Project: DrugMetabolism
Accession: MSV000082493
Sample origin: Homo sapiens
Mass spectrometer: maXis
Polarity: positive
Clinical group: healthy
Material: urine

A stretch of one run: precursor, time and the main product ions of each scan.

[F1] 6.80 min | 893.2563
	355.0713 [100]
	371.1038 [86]
	429.0909 [35]
	299.0613 [29]
	356.0677 [27]
	445.1209 [25]
	359.0239 [25]
	223.0610 [24]
	372.0982 [23]
	225.0438 [20]

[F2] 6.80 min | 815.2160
	355.0677 [100]
	356.0698 [35]
	299.0581 [24]
	300.0655 [24]
	415.0395 [23]
	429.0892 [19]
	359.0253 [18]
	503.1107 [17]
	281.0497 [16]
	149.0391 [16]

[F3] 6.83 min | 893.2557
	355.0701 [100]
	371.1019 [67]
	299.0596 [44]
	223.0615 [30]
	373.0950 [28]
	359.0280 [27]
	429.0901 [26]
	445.1150 [23]
	356.0663 [22]
	372.1046 [18]

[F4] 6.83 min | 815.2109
	355.0709 [100]
	239.0947 [30]
	299.0598 [26]
	503.1066 [20]
	281.0499 [17]
	356.0694 [17]
	357.0707 [17]
	167.0511 [16]
	429.0807 [12]
	300.0652 [12]

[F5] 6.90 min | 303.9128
	280.9002 [100]
	282.8972 [41]
	234.8959 [31]
	113.0561 [31]
	262.8835 [25]
	235.8910 [22]
	219.8814 [18]
	298.9114 [16]
	133.9850 [16]
	250.8908 [15]

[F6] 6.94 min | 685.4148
	625.3835 [100]
	626.3863 [43]
	457.1972 [25]
	569.3118 [22]
	401.1339 [20]
	570.3250 [18]
	514.2657 [14]
	513.2510 [10]
	571.3210 [10]
	149.0566 [9]

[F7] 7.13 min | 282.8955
	261.8917 [100]
	243.8818 [29]
	233.8975 [20]
	279.9077 [19]
	116.9663 [9]
	238.8758 [9]
	215.8902 [8]
	220.8631 [8]
	117.9762 [7]
	178.9453 [7]

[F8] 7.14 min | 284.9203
	261.8930 [100]
	243.8808 [48]
	233.8973 [42]
	279.9068 [40]
	263.8898 [34]
	251.9068 [30]
	281.9013 [29]
	238.8809 [25]
	245.8788 [23]
	210.8833 [17]

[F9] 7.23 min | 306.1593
	282.8959 [100]
	306.1617 [50]
	281.9019 [35]
	299.9232 [22]
	236.8837 [21]
	300.9025 [21]
	263.8941 [15]
	261.1472 [14]
	303.2000 [13]
	255.9029 [12]

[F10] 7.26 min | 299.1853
	299.1831 [100]
	239.1477 [21]
	133.0831 [20]
	89.0524 [9]
	284.1174 [9]
	120.9516 [9]
	202.0674 [9]
	236.8748 [9]
	183.1312 [8]
	177.1137 [8]

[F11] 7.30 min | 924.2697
	371.1030 [100]
	355.0722 [92]
	297.0823 [40]
	429.0912 [39]
	372.1023 [39]
	299.0607 [36]
	445.1167 [36]
	373.0868 [35]
	356.0772 [30]
	300.0689 [23]

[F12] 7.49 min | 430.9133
	226.9495 [100]
	158.9591 [21]
	90.9696 [20]
	362.9288 [11]
	382.9974 [6]
	227.9527 [4]
	228.0937 [3]
	318.8599 [2]

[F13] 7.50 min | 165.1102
	165.1108 [100]
	148.0826 [26]
	83.0523 [17]
	107.0648 [9]
	145.9538 [9]
	136.0686 [8]
	142.9512 [8]
	150.1031 [8]
	102.9703 [7]
	153.9539 [7]

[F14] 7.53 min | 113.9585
	113.9585 [100]
	90.9417 [52]
	100.9376 [17]
	108.9523 [9]
	91.9438 [3]

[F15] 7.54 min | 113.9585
	113.9587 [100]
	90.9417 [57]
	100.9378 [15]
	108.9529 [10]
	91.9420 [2]
